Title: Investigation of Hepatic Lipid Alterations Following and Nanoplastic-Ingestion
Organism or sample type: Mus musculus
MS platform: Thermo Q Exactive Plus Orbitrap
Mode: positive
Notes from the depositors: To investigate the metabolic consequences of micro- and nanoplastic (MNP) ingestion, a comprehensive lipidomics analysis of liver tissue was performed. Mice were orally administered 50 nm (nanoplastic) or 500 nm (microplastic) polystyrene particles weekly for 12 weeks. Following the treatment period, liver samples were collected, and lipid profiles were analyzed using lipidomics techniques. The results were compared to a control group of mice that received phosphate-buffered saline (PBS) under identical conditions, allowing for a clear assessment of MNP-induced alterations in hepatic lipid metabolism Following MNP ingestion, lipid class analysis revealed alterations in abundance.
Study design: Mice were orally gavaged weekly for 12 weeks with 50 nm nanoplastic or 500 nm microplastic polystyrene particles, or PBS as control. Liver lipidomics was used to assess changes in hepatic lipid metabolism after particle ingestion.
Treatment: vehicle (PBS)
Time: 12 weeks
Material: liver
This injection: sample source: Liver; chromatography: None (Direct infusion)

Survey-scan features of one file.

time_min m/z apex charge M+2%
11.08 398.363 2.9e4 - -
11.08 387.257 2.8e4 - -
11.08 424.254 2.8e4 - -
11.08 396.241 1.5e4 - -
11.08 421.242 1.4e4 - -
11.09 416.267 6.0e4 - -
11.09 388.217 4.6e4 - -
11.09 386.262 4.5e4 - -
11.09 408.244 1.5e4 - -
11.09 418.229 1.2e4 - -
11.10 398.275 4.8e4 - -
11.10 398.326 3.7e4 - -
11.10 408.309 3.6e4 - -
11.10 430.254 2.9e4 - -
11.10 421.235 2.9e4 - -
11.10 417.252 2.6e4 - -
11.10 391.320 1.6e4 - -
11.10 396.186 1.4e4 - -
11.10 386.272 1.3e4 - -
11.11 407.131 3.9e4 - -
11.11 384.311 3.1e4 - -
11.11 424.166 3.0e4 - -
11.11 426.357 1.6e4 - -
11.11 402.373 1.4e4 - -
11.11 381.167 1.4e4 - -
11.12 428.373 4.5e4 - -
11.12 407.189 3.3e4 - -
11.12 414.430 3.0e4 - -
11.12 424.342 2.9e4 - -
11.12 385.220 2.5e4 - -
11.12 430.221 2.5e4 - -
11.12 395.315 1.3e4 - -
11.12 417.202 1.2e4 - -
11.13 392.352 3.3e4 - -
11.13 417.271 2.5e4 - -
11.14 381.231 3.4e4 - -
11.14 398.256 3.1e4 - -
11.14 387.310 1.3e4 - -
11.14 417.261 5.3e4 - -
11.14 430.352 3.8e4 - -
11.14 385.207 2.6e4 - -
11.14 402.190 1.5e4 - -
11.14 389.094 1.3e4 - -
11.15 405.598 2.5e4 - -
11.16 427.281 3.7e4 - -
11.17 410.275 4.5e4 - -
11.17 390.124 3.2e4 - -
11.17 396.420 1.4e4 - -
11.18 410.238 4.3e4 - -
11.18 389.305 3.4e4 - -
11.18 419.234 3.1e4 - -
11.18 389.326 2.7e4 - -
